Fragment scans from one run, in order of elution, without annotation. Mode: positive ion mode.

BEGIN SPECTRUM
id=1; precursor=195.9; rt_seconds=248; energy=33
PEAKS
134.0(0.048)
135.1(0.027)
163.2(0.290)
164.0(1.000)
167.1(0.026)
177.0(0.038)
178.0(0.044)
179.0(0.023)
181.7(0.057)
END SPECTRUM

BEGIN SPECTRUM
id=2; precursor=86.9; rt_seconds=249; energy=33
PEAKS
86.0(0.605)
87.0(1.000)
END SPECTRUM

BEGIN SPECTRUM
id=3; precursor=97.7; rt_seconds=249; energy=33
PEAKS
68.9(0.037)
70.0(0.009)
98.0(1.000)
END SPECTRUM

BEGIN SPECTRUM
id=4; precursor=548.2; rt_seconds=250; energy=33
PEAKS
414.2(0.023)
531.2(1.000)
END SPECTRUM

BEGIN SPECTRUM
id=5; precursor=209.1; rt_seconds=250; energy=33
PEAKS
108.9(0.305)
123.0(0.059)
135.0(0.135)
152.9(0.131)
173.1(0.063)
191.1(1.000)
END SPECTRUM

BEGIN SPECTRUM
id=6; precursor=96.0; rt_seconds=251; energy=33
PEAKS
95.0(0.542)
95.9(1.000)
END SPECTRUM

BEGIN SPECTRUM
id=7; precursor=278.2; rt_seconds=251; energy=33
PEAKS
90.9(0.141)
104.9(0.145)
117.0(0.169)
155.0(0.095)
191.0(0.110)
192.2(0.024)
205.2(0.021)
233.2(1.000)
234.2(0.191)
END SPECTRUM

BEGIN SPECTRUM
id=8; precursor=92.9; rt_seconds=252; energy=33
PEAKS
61.0(0.007)
74.0(0.026)
93.1(1.000)
END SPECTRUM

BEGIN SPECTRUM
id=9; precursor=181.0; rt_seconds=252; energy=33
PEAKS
132.1(0.039)
133.0(0.629)
134.0(1.000)
135.0(0.210)
148.9(0.024)
161.0(0.026)
162.0(0.042)
163.1(0.186)
END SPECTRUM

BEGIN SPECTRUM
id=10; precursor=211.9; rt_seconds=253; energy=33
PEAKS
195.1(1.000)
END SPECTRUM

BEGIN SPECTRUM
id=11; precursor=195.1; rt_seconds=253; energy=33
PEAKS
132.9(0.036)
133.9(1.000)
135.0(0.283)
END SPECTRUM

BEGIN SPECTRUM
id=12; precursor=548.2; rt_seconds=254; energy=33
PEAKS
354.6(0.033)
355.3(0.037)
398.6(0.043)
412.3(0.022)
414.1(0.042)
465.5(0.021)
485.5(0.034)
501.0(0.040)
503.4(0.022)
515.7(0.053)
529.4(0.054)
530.3(0.269)
531.2(1.000)
END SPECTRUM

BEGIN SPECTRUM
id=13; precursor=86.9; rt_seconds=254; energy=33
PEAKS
57.0(0.001)
59.0(0.002)
69.0(0.004)
70.0(0.001)
86.9(1.000)
END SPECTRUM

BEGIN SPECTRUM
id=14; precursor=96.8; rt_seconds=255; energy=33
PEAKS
54.9(0.005)
67.0(0.001)
68.9(0.002)
96.8(1.000)
END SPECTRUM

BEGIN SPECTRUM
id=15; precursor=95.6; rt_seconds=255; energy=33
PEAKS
95.0(0.726)
96.0(1.000)
END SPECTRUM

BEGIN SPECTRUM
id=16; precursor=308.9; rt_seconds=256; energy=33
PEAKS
127.0(0.027)
171.1(0.021)
211.0(0.021)
217.3(0.025)
221.2(0.058)
225.3(0.035)
233.2(0.350)
247.1(0.032)
249.1(0.029)
250.4(0.025)
251.3(0.046)
255.3(0.041)
263.0(0.042)
263.9(0.028)
265.0(0.026)
273.2(0.274)
276.0(0.059)
277.3(0.091)
280.8(0.224)
282.0(0.027)
291.1(1.000)
291.9(0.023)
END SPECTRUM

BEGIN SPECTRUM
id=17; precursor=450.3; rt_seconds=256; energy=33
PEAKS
433.3(1.000)
END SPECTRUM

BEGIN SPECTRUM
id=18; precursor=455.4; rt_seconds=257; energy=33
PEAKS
239.2(0.064)
257.3(0.044)
309.3(0.027)
311.3(0.062)
312.3(0.032)
327.2(1.000)
328.3(0.068)
367.4(0.101)
385.3(0.063)
411.2(0.407)
412.4(0.060)
419.0(0.047)
422.4(0.021)
423.9(0.027)
436.5(0.028)
437.6(0.082)
438.6(0.045)
443.3(0.049)
END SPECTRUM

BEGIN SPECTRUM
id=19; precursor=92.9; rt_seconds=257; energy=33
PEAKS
59.9(0.002)
60.8(0.018)
74.9(0.011)
93.1(1.000)
END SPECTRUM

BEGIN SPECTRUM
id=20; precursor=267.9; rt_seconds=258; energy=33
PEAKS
91.0(0.196)
147.1(0.063)
171.1(0.084)
191.9(0.050)
193.1(0.052)
206.0(0.054)
215.1(0.055)
220.9(0.138)
222.0(0.281)
223.0(0.102)
225.2(0.057)
231.3(0.084)
232.6(0.195)
233.2(1.000)
235.1(0.096)
236.1(0.111)
239.3(0.117)
240.2(0.064)
241.2(0.092)
249.3(0.333)
250.4(0.645)
251.2(0.287)
END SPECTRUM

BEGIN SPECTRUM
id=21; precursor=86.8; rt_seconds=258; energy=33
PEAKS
85.9(0.728)
86.9(1.000)
END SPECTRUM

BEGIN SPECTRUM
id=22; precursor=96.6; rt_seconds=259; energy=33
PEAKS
95.8(1.000)
96.9(0.583)
END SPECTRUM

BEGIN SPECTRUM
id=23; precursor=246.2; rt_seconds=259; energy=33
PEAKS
87.9(0.139)
102.0(0.117)
106.0(0.146)
202.3(0.051)
228.2(1.000)
229.3(0.154)
END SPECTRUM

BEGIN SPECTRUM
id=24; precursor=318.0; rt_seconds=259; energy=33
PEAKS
126.9(0.021)
145.0(0.122)
164.2(0.032)
165.1(0.032)
166.2(0.020)
167.1(0.073)
185.0(0.657)
229.3(0.038)
247.1(0.520)
265.2(0.773)
271.0(0.043)
272.1(0.024)
283.0(1.000)
285.1(0.067)
286.1(0.026)
289.3(0.085)
299.2(0.147)
300.3(0.242)
301.2(0.071)
302.7(0.021)
END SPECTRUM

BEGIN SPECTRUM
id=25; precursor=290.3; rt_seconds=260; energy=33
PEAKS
228.2(1.000)
229.3(0.156)
272.4(0.117)
273.4(0.020)
END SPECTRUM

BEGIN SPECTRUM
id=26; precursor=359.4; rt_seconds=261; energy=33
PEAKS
312.5(0.174)
313.3(1.000)
314.3(0.139)
316.4(0.067)
317.3(0.250)
318.2(0.041)
END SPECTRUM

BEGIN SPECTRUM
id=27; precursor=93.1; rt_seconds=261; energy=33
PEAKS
60.9(0.051)
75.1(0.016)
93.0(1.000)
END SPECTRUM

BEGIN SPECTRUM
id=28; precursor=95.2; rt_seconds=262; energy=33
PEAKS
94.0(1.000)
95.0(0.633)
END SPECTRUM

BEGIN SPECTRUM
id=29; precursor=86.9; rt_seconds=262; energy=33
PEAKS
68.9(0.009)
86.9(1.000)
END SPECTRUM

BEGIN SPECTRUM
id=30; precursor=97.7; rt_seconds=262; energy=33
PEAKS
54.9(0.018)
68.9(0.025)
97.9(1.000)
END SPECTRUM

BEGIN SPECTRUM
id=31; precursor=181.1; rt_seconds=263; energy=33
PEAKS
132.1(0.055)
133.1(0.630)
134.1(1.000)
135.0(0.273)
148.9(0.036)
161.0(0.023)
162.1(0.051)
163.0(0.272)
164.2(0.037)
END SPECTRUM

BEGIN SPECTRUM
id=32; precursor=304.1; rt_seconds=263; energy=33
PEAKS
199.0(0.187)
269.2(0.045)
272.1(0.022)
285.7(0.106)
286.8(1.000)
END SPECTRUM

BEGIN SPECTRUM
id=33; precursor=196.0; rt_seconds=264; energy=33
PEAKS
134.2(0.054)
135.1(0.026)
163.3(0.365)
164.0(1.000)
167.1(0.022)
168.0(0.024)
177.0(0.057)
178.0(0.048)
179.0(0.048)
181.7(0.068)
END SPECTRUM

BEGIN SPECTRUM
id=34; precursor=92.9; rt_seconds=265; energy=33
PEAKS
74.0(0.007)
74.9(0.008)
92.9(1.000)
END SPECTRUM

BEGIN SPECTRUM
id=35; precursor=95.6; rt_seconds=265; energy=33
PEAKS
94.9(0.553)
96.0(1.000)
END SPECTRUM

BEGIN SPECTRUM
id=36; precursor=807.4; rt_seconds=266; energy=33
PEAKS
490.4(0.026)
492.4(0.033)
522.3(0.067)
613.5(0.408)
645.4(1.000)
652.4(0.038)
684.4(0.196)
775.4(0.547)
END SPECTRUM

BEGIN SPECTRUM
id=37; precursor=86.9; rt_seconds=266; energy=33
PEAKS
85.9(0.755)
86.9(1.000)
END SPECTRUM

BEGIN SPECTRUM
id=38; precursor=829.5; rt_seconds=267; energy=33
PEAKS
753.5(0.021)
797.4(1.000)
798.5(0.361)
END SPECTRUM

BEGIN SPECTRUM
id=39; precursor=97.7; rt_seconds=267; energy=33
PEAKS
54.8(0.020)
68.9(0.021)
97.9(1.000)
END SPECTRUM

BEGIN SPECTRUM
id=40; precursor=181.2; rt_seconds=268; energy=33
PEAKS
131.9(0.037)
133.0(0.572)
134.0(1.000)
134.9(0.290)
136.0(0.028)
149.0(0.045)
161.0(0.024)
162.0(0.047)
163.0(0.228)
164.0(0.030)
END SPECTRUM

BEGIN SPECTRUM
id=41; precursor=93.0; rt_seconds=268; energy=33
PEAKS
60.8(0.029)
91.1(0.020)
92.8(1.000)
END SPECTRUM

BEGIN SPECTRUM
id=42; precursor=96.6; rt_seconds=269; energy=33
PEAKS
95.9(1.000)
96.9(0.577)
END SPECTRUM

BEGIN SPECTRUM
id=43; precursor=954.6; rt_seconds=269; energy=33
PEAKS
627.4(0.074)
639.4(0.100)
669.5(0.070)
760.4(0.079)
792.4(1.000)
793.6(0.084)
831.5(0.099)
922.6(0.056)
END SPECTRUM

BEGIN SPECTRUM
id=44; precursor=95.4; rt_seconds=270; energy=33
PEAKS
94.0(0.083)
95.0(0.488)
95.9(1.000)
END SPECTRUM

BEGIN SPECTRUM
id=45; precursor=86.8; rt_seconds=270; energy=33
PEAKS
85.9(0.629)
86.9(1.000)
END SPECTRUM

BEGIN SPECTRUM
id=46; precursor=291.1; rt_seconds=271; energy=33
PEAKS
109.0(0.032)
137.0(0.025)
167.0(1.000)
173.1(0.022)
197.0(0.086)
207.2(0.033)
233.1(0.174)
255.2(0.034)
272.4(0.061)
273.2(0.136)
END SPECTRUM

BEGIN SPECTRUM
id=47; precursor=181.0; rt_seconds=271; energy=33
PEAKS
132.2(0.068)
133.0(0.744)
134.0(1.000)
135.1(0.217)
148.9(0.039)
160.7(0.028)
162.3(0.090)
163.0(0.288)
END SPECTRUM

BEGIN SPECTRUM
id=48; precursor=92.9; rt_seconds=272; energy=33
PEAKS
60.9(0.049)
63.8(0.014)
92.9(1.000)
END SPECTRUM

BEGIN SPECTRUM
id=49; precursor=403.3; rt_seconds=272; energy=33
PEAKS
190.1(0.183)
191.2(0.020)
208.0(0.051)
216.1(0.080)
233.1(0.031)
234.0(0.699)
235.0(0.064)
312.3(0.020)
313.3(0.164)
314.4(0.022)
339.3(0.039)
356.2(0.056)
357.1(0.627)
358.2(0.153)
359.2(0.296)
360.3(0.037)
384.2(0.118)
385.2(1.000)
386.2(0.187)
END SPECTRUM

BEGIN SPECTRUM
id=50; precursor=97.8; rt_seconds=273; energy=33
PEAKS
54.9(0.042)
68.9(0.024)
94.9(0.016)
97.9(1.000)
END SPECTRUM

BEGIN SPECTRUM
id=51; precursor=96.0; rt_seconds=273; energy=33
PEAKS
93.0(0.001)
95.8(1.000)
END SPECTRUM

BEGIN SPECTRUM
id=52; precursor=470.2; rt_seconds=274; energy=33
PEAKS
453.2(1.000)
END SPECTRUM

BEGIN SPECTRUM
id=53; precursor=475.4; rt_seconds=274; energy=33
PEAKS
196.8(0.059)
216.3(0.104)
304.4(0.069)
310.3(0.107)
339.7(0.061)
347.3(0.355)
380.9(0.063)
385.6(0.088)
402.2(0.182)
405.2(0.126)
415.4(0.080)
428.4(0.200)
431.2(0.839)
432.3(0.125)
439.1(0.066)
442.8(0.069)
444.3(0.183)
445.4(0.103)
456.8(0.461)
457.5(1.000)
458.2(0.060)
461.1(0.080)
END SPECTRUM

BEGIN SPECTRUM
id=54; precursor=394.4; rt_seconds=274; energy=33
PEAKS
191.2(0.100)
209.1(0.913)
376.5(0.134)
377.1(1.000)
END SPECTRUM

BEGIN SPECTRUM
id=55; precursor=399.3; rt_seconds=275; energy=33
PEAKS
210.3(0.182)
212.1(0.202)
219.3(0.317)
277.1(0.207)
282.4(0.647)
294.2(0.244)
309.4(0.688)
310.3(0.195)
311.3(0.339)
321.4(0.192)
325.2(0.599)
327.4(0.254)
331.1(0.182)
338.4(0.314)
339.4(0.711)
342.6(0.220)
355.5(0.703)
363.3(0.467)
367.0(0.315)
369.1(0.489)
380.5(1.000)
381.4(0.942)
END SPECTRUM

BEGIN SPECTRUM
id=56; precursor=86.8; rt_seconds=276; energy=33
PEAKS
55.0(0.001)
57.0(0.001)
69.0(0.005)
86.8(1.000)
END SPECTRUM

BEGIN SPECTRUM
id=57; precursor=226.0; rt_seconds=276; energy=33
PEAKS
209.1(1.000)
END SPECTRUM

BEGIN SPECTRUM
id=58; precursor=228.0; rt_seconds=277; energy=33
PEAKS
210.2(1.000)
211.1(0.022)
END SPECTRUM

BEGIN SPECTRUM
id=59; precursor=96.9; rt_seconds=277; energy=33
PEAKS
68.9(0.029)
96.9(1.000)
END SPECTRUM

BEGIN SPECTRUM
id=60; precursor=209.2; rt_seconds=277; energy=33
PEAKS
133.0(0.166)
134.0(1.000)
135.0(0.452)
136.0(0.055)
END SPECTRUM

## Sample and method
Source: Nicotiana tabacum
This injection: material: leaf; method: LC-MS positive ion mode, Thermo LTQ; strain: White Burley
Dataset: M-CMV infected Nicotiana tabacum
